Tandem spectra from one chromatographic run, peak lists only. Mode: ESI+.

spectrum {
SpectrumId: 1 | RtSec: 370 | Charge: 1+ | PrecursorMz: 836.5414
Product m/z,Abund
343.1289,158
403.1502,1000
404.1537,230
416.1606,94
434.1709,103
462.1657,633
463.1690,204
494.1924,732
495.1952,231
681.4478,134
}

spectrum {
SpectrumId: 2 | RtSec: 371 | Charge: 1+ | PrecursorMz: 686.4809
Product m/z,Abund
205.0859,76
233.0807,59
251.0669,62
251.0912,1000
252.0950,164
253.1108,55
308.1481,99
309.1519,111
310.1547,79
311.1109,61
}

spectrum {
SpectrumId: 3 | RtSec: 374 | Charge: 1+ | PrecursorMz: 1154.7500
Product m/z,Abund
163.1120,450
165.0548,441
219.1021,249
219.1746,1000
221.1177,697
259.1692,242
415.1753,321
579.2211,334
635.2882,169
745.2898,170
}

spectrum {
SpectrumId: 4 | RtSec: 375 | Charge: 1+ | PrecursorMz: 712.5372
Product m/z,Abund
164.0706,368
192.0652,271
210.0761,809
211.0630,270
228.0866,247
238.0710,1000
256.0816,650
368.2068,989
369.2105,226
498.3431,343
}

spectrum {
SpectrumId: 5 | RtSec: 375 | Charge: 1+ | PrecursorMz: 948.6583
Product m/z,Abund
83.0494,298
107.0492,279
163.1120,609
219.1746,867
429.1912,1000
430.1931,266
485.2531,794
486.2572,250
541.3163,871
542.3193,278
}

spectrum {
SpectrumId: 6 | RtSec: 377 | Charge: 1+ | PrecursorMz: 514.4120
Product m/z,Abund
81.0701,49
109.0648,395
137.0596,59
153.0548,68
181.0496,1000
182.0530,117
199.0602,222
255.1225,137
447.3461,49
514.4162,156
}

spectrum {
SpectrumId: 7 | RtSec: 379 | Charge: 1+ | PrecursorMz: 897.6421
Product m/z,Abund
296.1641,196
314.1745,310
324.1593,163
342.1704,300
360.1810,201
370.1650,199
388.1758,338
406.1861,1000
407.1899,257
462.2485,167
}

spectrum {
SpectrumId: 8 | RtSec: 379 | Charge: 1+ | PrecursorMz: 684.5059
Product m/z,Abund
164.0706,306
182.0812,317
210.0762,867
228.0870,301
270.0970,527
309.1320,800
382.2225,1000
494.3472,448
624.4837,816
625.4866,337
}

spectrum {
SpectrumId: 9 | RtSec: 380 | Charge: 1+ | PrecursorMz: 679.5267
Product m/z,Abund
251.1391,193
279.1336,702
297.1437,141
335.1963,326
391.2594,1000
392.2627,256
409.2699,290
465.3327,207
521.3949,281
679.5264,180
}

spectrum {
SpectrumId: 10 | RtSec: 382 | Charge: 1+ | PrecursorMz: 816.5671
Product m/z,Abund
219.1019,99
237.1121,465
265.1069,396
283.1172,1000
284.1208,161
325.1273,124
644.4127,81
756.5369,99
757.5452,71
816.5582,688
}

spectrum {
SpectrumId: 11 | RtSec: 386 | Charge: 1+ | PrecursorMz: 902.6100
Product m/z,Abund
117.0922,90
245.1218,86
263.1291,140
273.1118,135
291.1221,303
309.1326,1000
310.1360,254
364.1758,137
369.1555,260
413.2148,89
}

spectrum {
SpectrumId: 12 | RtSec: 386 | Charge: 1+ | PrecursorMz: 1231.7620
Product m/z,Abund
203.1073,162
219.1747,1000
220.1778,214
259.1693,700
260.1725,667
261.1754,290
369.2036,232
1157.6918,221
1158.6941,188
1199.7688,181
}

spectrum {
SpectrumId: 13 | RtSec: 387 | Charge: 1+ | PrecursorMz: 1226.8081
Product m/z,Abund
203.1064,156
219.1743,87
259.1688,1000
260.1720,164
}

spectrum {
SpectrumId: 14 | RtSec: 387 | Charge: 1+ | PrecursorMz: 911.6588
Product m/z,Abund
286.1798,179
314.1746,347
332.1854,594
333.1914,114
342.1705,97
360.1809,337
361.1849,88
378.1913,1000
379.1947,233
420.2021,98
}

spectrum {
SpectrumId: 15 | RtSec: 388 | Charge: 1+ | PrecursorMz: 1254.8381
Product m/z,Abund
163.1138,39
203.1066,146
204.1138,41
217.1624,47
219.1021,72
219.1744,221
259.1306,41
259.1446,51
259.1691,1000
260.1727,227
}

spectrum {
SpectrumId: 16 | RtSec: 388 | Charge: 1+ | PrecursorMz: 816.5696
Product m/z,Abund
219.1019,155
237.1161,167
247.0963,225
265.1067,426
283.1172,1000
293.1721,438
320.1491,143
325.1281,191
391.2824,144
816.5595,773
}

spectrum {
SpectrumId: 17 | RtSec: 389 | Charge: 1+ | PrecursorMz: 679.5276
Product m/z,Abund
233.1286,247
279.1335,754
335.1963,532
353.2074,423
391.2592,1000
392.2625,288
409.2696,296
465.3323,832
466.3355,285
521.3948,378
}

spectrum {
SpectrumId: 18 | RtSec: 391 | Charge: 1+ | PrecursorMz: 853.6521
Product m/z,Abund
260.1647,203
288.1594,238
298.1427,229
300.1589,193
316.1537,210
334.1647,1000
335.1681,277
344.1496,214
352.1760,439
408.1654,314
}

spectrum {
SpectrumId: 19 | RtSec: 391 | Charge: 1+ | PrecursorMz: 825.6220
Product m/z,Abund
260.1642,232
270.1486,110
288.1589,292
306.1694,278
316.1541,121
334.1646,1000
335.1678,216
352.1757,538
353.1789,125
464.3003,71
}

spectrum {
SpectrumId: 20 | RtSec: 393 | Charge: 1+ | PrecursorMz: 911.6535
Product m/z,Abund
296.1638,167
314.1746,327
332.1857,218
342.1707,189
360.1807,406
378.1915,1000
379.1958,225
396.2020,195
420.2021,233
438.2112,153
}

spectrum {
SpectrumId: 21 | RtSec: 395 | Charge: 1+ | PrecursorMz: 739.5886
Product m/z,Abund
153.0547,97
207.1382,76
234.1489,273
235.1524,40
244.1332,41
262.1436,122
280.1541,85
290.1384,163
308.1487,1000
309.1520,178
}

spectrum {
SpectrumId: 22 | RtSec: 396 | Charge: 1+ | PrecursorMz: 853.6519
Product m/z,Abund
242.1537,115
270.1486,149
288.1591,237
306.1698,117
316.1545,216
334.1646,738
335.1682,197
352.1758,1000
353.1794,251
408.1650,143
}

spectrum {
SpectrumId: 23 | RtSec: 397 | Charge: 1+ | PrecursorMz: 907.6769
Product m/z,Abund
101.0711,716
321.1802,256
341.2222,370
369.2180,349
387.2282,454
388.2330,249
415.2228,1000
416.2260,410
433.2336,930
434.2357,465
}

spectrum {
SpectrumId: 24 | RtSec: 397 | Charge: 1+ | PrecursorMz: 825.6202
Product m/z,Abund
242.1541,245
243.1375,198
260.1645,181
270.1486,237
288.1591,414
316.1544,195
334.1648,950
335.1681,197
352.1759,1000
353.1796,219
}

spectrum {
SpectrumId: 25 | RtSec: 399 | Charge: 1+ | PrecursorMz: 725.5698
Product m/z,Abund
208.1333,504
209.1368,64
210.0763,83
238.0711,66
250.1437,1000
251.1472,157
294.1332,200
312.1438,99
350.1958,61
480.3324,67
}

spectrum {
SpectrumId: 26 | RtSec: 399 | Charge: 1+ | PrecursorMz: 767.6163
Product m/z,Abund
102.0677,76
117.0911,90
216.1386,82
244.1331,155
262.1440,116
280.1538,85
290.1382,163
308.1487,1000
309.1523,236
326.1594,126
}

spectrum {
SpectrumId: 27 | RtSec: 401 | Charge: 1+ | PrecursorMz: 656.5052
Product m/z,Abund
137.0597,205
153.0932,214
179.0706,653
197.0808,780
207.0654,215
225.0759,1000
269.1282,235
295.1895,410
297.2054,538
544.3583,307
}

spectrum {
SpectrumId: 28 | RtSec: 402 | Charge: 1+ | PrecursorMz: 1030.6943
Product m/z,Abund
253.0973,259
281.1283,631
282.1315,195
299.1353,192
317.1386,277
335.1487,224
363.1446,335
381.1547,1000
382.1582,245
423.1655,203
}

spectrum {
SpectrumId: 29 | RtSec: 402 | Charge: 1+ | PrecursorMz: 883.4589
Product m/z,Abund
102.0682,51
117.0924,120
198.9669,47
270.9854,243
323.1975,186
329.0264,434
605.2363,983
606.2427,322
607.2524,52
883.4597,1000
}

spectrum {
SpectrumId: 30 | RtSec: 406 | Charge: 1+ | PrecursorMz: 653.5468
Product m/z,Abund
163.1118,135
165.1275,73
190.1227,203
192.1383,364
218.1177,103
236.1281,165
264.1228,1000
265.1261,173
282.1331,930
283.1364,162
}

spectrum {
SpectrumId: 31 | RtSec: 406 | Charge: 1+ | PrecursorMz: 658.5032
Product m/z,Abund
153.0912,23
227.0918,73
297.2056,34
322.1259,25
416.2408,21
434.2514,108
435.2542,31
546.3765,207
547.3797,82
658.5021,1000
}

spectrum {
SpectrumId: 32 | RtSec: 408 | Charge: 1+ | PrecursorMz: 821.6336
Product m/z,Abund
277.1544,270
303.2061,377
305.1490,1000
306.1541,171
323.1602,242
345.2176,882
346.2210,356
389.2076,305
435.2850,180
761.6045,191
}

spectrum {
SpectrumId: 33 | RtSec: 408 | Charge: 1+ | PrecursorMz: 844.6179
Product m/z,Abund
275.0914,325
293.1024,363
303.2112,328
305.1490,375
321.0969,438
339.1075,725
345.2173,1000
783.5850,458
784.5917,525
844.6090,765
}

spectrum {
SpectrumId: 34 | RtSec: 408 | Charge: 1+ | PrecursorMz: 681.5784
Product m/z,Abund
163.1118,117
190.1229,188
192.1384,361
218.1178,106
225.0757,106
236.1279,163
264.1228,1000
265.1260,309
282.1332,831
283.1366,259
}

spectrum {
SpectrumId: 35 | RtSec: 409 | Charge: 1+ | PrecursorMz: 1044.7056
Product m/z,Abund
322.1846,95
340.1912,524
358.2084,247
368.1859,494
386.2044,250
414.2001,194
432.2108,243
984.6953,95
985.7031,171
1044.6971,1000
}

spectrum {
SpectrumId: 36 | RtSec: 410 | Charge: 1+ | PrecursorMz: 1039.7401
Product m/z,Abund
340.1914,367
358.2023,189
368.1863,293
386.1968,334
404.2068,198
414.1918,231
432.2019,1000
433.2054,251
450.2123,357
506.2754,220
}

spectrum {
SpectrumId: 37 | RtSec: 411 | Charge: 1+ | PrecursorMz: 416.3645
Product m/z,Abund
150.0677,229
151.0755,1000
152.0797,134
164.0835,50
177.0912,74
191.1068,319
192.1102,53
205.1222,41
416.3651,937
}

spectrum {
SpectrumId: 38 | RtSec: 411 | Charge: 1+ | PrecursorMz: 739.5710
Product m/z,Abund
222.1493,148
262.1478,98
264.1593,396
307.1424,92
308.1484,614
326.1602,138
463.3039,114
575.4287,1000
576.4316,421
739.5663,355
}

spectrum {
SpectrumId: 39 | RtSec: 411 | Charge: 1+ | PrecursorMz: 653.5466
Product m/z,Abund
163.1118,170
190.1228,235
192.1384,479
236.1280,180
262.1075,134
264.1229,1000
265.1267,162
282.1333,955
283.1366,158
380.3154,122
}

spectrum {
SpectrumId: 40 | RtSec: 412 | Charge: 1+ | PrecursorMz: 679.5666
Product m/z,Abund
190.1228,331
192.1382,459
234.1158,156
236.1287,189
262.1069,929
263.1149,249
264.1229,753
280.1176,406
282.1333,1000
495.2744,178
}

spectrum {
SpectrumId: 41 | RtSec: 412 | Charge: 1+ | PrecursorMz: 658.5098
Product m/z,Abund
153.0912,119
181.0863,157
195.0652,128
209.0810,225
223.0965,192
227.0916,706
255.0865,161
269.1017,415
546.3763,234
658.5016,1000
}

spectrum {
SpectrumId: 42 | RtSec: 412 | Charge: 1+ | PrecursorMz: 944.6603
Product m/z,Abund
245.1214,134
273.1120,383
291.1216,432
301.1068,157
309.1333,188
319.1174,349
337.1279,1000
338.1310,184
355.1391,557
411.2026,204
}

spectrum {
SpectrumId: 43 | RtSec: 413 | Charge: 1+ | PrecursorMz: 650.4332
Product m/z,Abund
190.1226,224
234.1126,253
262.1072,1000
280.1177,407
383.1404,266
439.2038,398
495.2659,781
496.2682,185
551.3289,574
607.3909,376
}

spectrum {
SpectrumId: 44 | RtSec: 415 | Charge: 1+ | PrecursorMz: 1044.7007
Product m/z,Abund
322.1798,297
340.1912,416
350.1757,224
358.2036,154
368.1855,371
386.1974,380
414.1933,227
432.2020,187
984.6733,154
1044.6957,1000
}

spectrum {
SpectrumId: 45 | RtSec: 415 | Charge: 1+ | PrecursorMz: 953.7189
Product m/z,Abund
286.1800,86
314.1744,274
332.1855,136
342.1702,259
360.1808,170
370.1654,106
388.1755,254
406.1863,1000
407.1892,246
462.2484,106
}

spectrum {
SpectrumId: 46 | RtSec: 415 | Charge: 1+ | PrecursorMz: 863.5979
Product m/z,Abund
219.1021,589
247.0962,822
265.1072,487
275.0905,536
293.1014,996
305.1545,503
311.1120,1000
636.4664,428
637.4753,437
803.5629,400
}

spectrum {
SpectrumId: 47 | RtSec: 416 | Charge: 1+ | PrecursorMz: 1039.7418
Product m/z,Abund
340.1909,413
350.1754,235
368.1858,436
386.1968,446
404.2066,242
414.1914,328
432.2018,1000
433.2047,276
450.2123,837
506.2756,241
}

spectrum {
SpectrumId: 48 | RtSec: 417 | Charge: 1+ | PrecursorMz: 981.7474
Product m/z,Abund
91.0577,130
299.0612,162
314.1746,264
324.1579,122
342.1699,228
360.1805,144
370.1661,161
388.1755,256
406.1862,1000
407.1898,249
}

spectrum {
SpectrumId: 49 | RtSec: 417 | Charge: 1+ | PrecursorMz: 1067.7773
Product m/z,Abund
340.1912,348
368.1858,517
386.1958,485
396.1804,398
414.1898,369
432.2024,1000
433.2077,323
442.1890,315
450.2121,812
506.2108,360
}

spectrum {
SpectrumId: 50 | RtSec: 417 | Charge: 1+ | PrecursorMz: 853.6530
Product m/z,Abund
298.1436,363
302.1378,311
316.1544,286
330.1335,685
344.1502,368
348.1445,371
366.1547,1000
390.1545,273
408.1658,477
544.1683,375
}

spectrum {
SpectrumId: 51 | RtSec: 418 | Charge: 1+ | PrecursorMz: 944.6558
Product m/z,Abund
245.1204,174
273.1121,403
291.1276,321
319.1174,432
337.1274,1000
338.1368,194
355.1382,360
392.1783,184
411.2098,172
944.6438,521
}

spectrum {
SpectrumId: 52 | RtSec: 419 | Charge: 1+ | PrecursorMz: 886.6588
Product m/z,Abund
247.1005,231
265.1065,182
275.0911,308
293.1019,372
303.0871,187
311.1118,1000
312.1147,214
321.0976,315
367.1040,291
367.1819,163
}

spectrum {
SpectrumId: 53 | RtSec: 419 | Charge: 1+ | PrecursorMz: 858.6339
Product m/z,Abund
219.1018,102
247.0964,209
265.1070,142
275.0908,153
293.1016,303
293.1718,122
311.1119,1000
312.1154,164
367.1756,134
385.1859,71
}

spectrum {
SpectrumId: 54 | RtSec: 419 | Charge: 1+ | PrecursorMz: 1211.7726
Product m/z,Abund
203.1460,82
217.1261,138
219.1745,1000
220.1776,146
1211.7731,319
}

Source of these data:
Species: Zea mays
Mass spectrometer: Q-Exactive
Preparation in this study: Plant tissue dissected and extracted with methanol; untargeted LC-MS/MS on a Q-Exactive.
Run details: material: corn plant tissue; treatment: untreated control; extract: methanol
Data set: Corn-Bacillus Interaction V
Accession: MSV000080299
